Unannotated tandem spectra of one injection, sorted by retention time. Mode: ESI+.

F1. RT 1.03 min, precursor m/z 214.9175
Peak m/z	Int. %
97.994	8
107.000	13
116.004	22
125.985	62
137.001	44
140.917	9
144.003	13
145.005	14
146.006	100
158.925	11
170.931	14
172.059	9
174.989	12
176.008	26
195.909	9
197.973	8
205.972	8
214.915	11

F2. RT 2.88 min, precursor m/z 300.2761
Peak m/z	Int. %
140.146	7
162.973	7
177.096	4
181.933	4
186.085	4
205.078	4
209.148	4
218.974	3
225.071	4
239.231	4
239.939	4
257.243	7
257.914	4
263.105	4
263.735	6
292.312	4
298.170	4
300.278	100

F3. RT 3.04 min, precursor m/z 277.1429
Peak m/z	Int. %
105.067	38
123.088	42
157.098	34
170.064	34
194.076	35
196.073	100
197.047	38
197.075	37
210.101	49
211.956	41
217.075	36
223.099	58
238.123	44
243.169	36
247.104	44
250.123	49
261.149	34
262.119	44

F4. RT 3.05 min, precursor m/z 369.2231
Peak m/z	Int. %
143.943	7
209.112	8
226.956	9
228.012	7
263.939	7
270.920	8
278.102	8
291.201	8
295.226	7
297.916	7
309.101	7
326.230	7
328.189	8
328.953	9
350.271	9
367.196	13
367.223	7
369.223	100

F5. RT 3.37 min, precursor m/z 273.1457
Peak m/z	Int. %
110.974	6
112.112	6
147.117	7
161.120	6
177.103	7
187.069	7
195.111	6
195.993	6
196.989	7
198.071	6
203.109	7
213.166	7
215.147	7
227.121	6
253.018	6
255.290	7
271.188	100
273.147	63

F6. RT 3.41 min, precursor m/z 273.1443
Peak m/z	Int. %
109.065	20
109.100	26
125.989	22
147.083	25
179.085	24
191.172	21
192.075	27
197.151	21
199.101	21
202.125	25
203.100	24
214.922	27
228.130	22
228.933	22
231.173	43
248.119	24
271.191	84
273.146	100

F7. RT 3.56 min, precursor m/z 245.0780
Peak m/z	Int. %
122.009	6
126.018	6
135.051	8
137.871	8
162.972	7
166.968	6
168.821	9
182.976	6
184.051	7
203.012	7
203.032	7
203.103	44
209.023	8
211.068	8
213.082	7
213.123	7
221.008	7
245.079	100

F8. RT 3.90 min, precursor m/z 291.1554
Peak m/z	Int. %
176.008	4
245.115	100
246.119	12
289.142	6
291.155	14

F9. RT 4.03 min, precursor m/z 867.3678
Peak m/z	Int. %
318.927	5
345.172	7
366.175	6
437.198	11
438.203	5
452.194	7
453.168	100
454.171	35
455.177	17
457.170	6
532.693	7
675.757	5
720.744	7
741.690	8
758.835	6
763.992	5
768.080	5
788.021	5

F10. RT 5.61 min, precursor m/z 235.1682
Peak m/z	Int. %
107.047	5
117.065	5
123.043	6
127.990	6
135.051	6
143.945	5
163.145	5
177.125	7
179.106	18
186.838	6
188.004	5
194.983	5
202.106	5
203.103	5
219.143	7
219.215	6
233.089	5
235.169	100

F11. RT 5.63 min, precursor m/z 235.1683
Peak m/z	Int. %
93.070	2
101.949	2
122.058	5
135.052	4
151.110	3
165.124	5
179.106	11
180.108	3
185.974	4
187.129	3
189.086	3
194.105	3
194.977	2
195.138	3
201.086	4
202.100	4
222.092	3
235.169	100

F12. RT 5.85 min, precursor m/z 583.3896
Peak m/z	Int. %
163.071	8
179.100	11
216.149	10
218.123	8
261.185	9
282.936	8
299.161	100
300.161	19
305.217	8
306.166	9
307.224	34
308.227	8
309.154	9
315.134	13
316.125	10
364.292	8
427.850	8
478.909	9

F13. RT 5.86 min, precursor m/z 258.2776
Peak m/z	Int. %
115.050	9
131.109	8
142.017	9
153.118	9
173.095	9
177.915	8
179.957	8
183.118	8
202.100	8
203.089	10
212.937	9
215.991	9
224.086	8
234.940	14
238.195	8
252.948	8
256.261	14
258.279	100

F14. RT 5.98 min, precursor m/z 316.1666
Peak m/z	Int. %
140.070	5
160.086	6
176.125	5
181.219	6
200.166	6
214.918	6
221.200	7
235.163	5
263.900	5
273.129	5
273.152	5
277.147	5
282.932	5
299.200	6
301.212	6
302.724	7
314.340	5
316.167	100

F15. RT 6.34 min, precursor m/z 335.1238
Peak m/z	Int. %
174.110	8
235.163	5
247.173	6
252.952	6
256.886	5
265.169	5
277.141	10
279.069	6
279.135	5
280.064	6
285.045	5
295.167	20
302.222	5
312.090	7
318.224	6
333.203	8
333.244	8
335.125	100

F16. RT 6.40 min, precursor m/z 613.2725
Peak m/z	Int. %
301.140	31
302.146	5
335.125	100
336.129	23
337.132	6

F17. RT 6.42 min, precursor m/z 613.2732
Peak m/z	Int. %
301.140	33
301.215	5
302.142	7
335.126	100
336.129	27

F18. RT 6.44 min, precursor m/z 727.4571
Peak m/z	Int. %
97.961	7
192.009	8
337.104	7
342.876	7
385.180	6
414.223	6
415.151	6
417.222	6
419.183	10
447.296	7
488.861	6
498.794	6
502.897	6
506.724	7
646.710	6
665.727	6
676.845	6
727.459	100

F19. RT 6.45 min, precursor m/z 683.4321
Peak m/z	Int. %
171.059	8
204.046	7
235.135	11
243.113	7
301.136	23
302.146	7
311.162	8
336.125	7
344.149	10
373.224	8
374.224	8
407.237	9
466.370	7
509.524	8
565.297	7
572.922	7
645.339	8
683.433	100

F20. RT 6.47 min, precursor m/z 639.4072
Peak m/z	Int. %
138.922	9
153.019	9
160.986	8
201.114	10
261.036	8
297.054	8
301.146	26
302.149	8
349.125	10
361.237	8
365.135	28
365.242	10
381.118	14
417.506	10
419.179	8
447.877	9
565.277	8
639.409	100

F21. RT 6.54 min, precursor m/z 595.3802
Peak m/z	Int. %
169.073	3
301.140	20
301.679	3
302.142	7
315.193	12
316.165	7
317.114	53
317.162	3
317.203	3
318.116	11
319.110	8
319.158	4
365.159	4
376.287	4
444.879	3
479.785	4
510.266	3
595.380	100

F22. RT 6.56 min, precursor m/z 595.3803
Peak m/z	Int. %
179.119	3
199.104	2
301.138	8
315.192	3
316.177	3
316.238	2
317.112	20
317.205	5
319.152	4
319.223	4
321.202	3
385.844	2
445.954	3
477.982	3
509.268	4
546.368	2
556.815	3
595.382	100

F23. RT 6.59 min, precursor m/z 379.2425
Peak m/z	Int. %
139.033	6
140.065	5
223.134	6
264.935	6
290.159	6
291.157	11
292.160	8
301.140	100
301.876	6
302.146	25
303.147	10
319.147	6
320.079	6
338.098	6
342.165	8
363.119	5
377.224	5
379.243	19

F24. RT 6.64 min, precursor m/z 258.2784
Peak m/z	Int. %
109.104	8
111.084	7
127.003	9
145.043	8
154.053	9
163.143	7
178.135	7
178.992	18
188.936	12
197.126	7
216.927	7
219.098	7
223.926	9
239.135	7
242.936	9
256.162	8
256.265	15
258.280	100

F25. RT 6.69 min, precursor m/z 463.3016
Peak m/z	Int. %
111.042	2
147.119	2
159.171	1
195.111	2
200.147	1
209.120	2
244.144	2
288.926	1
297.082	2
301.144	2
400.984	2
402.987	2
419.198	1
420.819	2
440.883	1
460.022	2
461.013	10
463.303	100

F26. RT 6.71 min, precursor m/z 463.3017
Peak m/z	Int. %
58.985	1
156.077	2
156.097	2
187.091	2
199.144	2
201.074	2
216.091	2
239.134	2
240.143	3
299.950	2
301.143	2
319.073	2
377.205	2
400.992	2
402.000	2
458.167	2
461.012	11
463.304	100

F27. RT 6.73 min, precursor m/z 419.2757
Peak m/z	Int. %
140.070	2
155.062	2
246.129	2
246.154	2
255.144	2
281.197	2
296.873	2
298.985	2
319.231	2
322.277	2
324.274	2
329.206	2
361.161	2
362.225	2
369.680	2
373.860	2
416.137	2
419.277	100

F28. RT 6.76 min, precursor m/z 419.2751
Peak m/z	Int. %
111.031	3
140.073	3
194.239	3
219.103	3
231.948	3
292.864	3
293.136	4
307.218	4
311.180	3
342.880	3
350.130	3
355.957	4
357.129	4
379.463	4
389.870	4
390.204	3
417.288	4
419.276	100

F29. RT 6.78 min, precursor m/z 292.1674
Peak m/z	Int. %
169.078	7
217.096	7
222.128	8
226.114	7
233.073	6
234.127	9
244.110	7
248.106	29
248.967	7
260.116	8
262.123	11
262.160	6
269.108	7
271.130	7
273.215	7
279.698	7
290.153	99
292.171	100

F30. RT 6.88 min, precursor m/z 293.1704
Peak m/z	Int. %
121.109	20
139.145	16
142.122	16
152.945	18
158.965	30
160.130	24
163.937	18
195.111	16
223.033	18
229.156	16
245.113	21
251.196	28
251.908	16
262.124	16
278.145	17
280.917	21
291.193	50
293.174	100

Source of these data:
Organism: Cyanobacteria
Instrument: maXis
Preparation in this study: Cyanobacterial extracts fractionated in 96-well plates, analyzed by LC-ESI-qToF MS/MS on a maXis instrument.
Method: LC-ESI-qToF MS/MS, maXis
Data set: Cyanobacteria
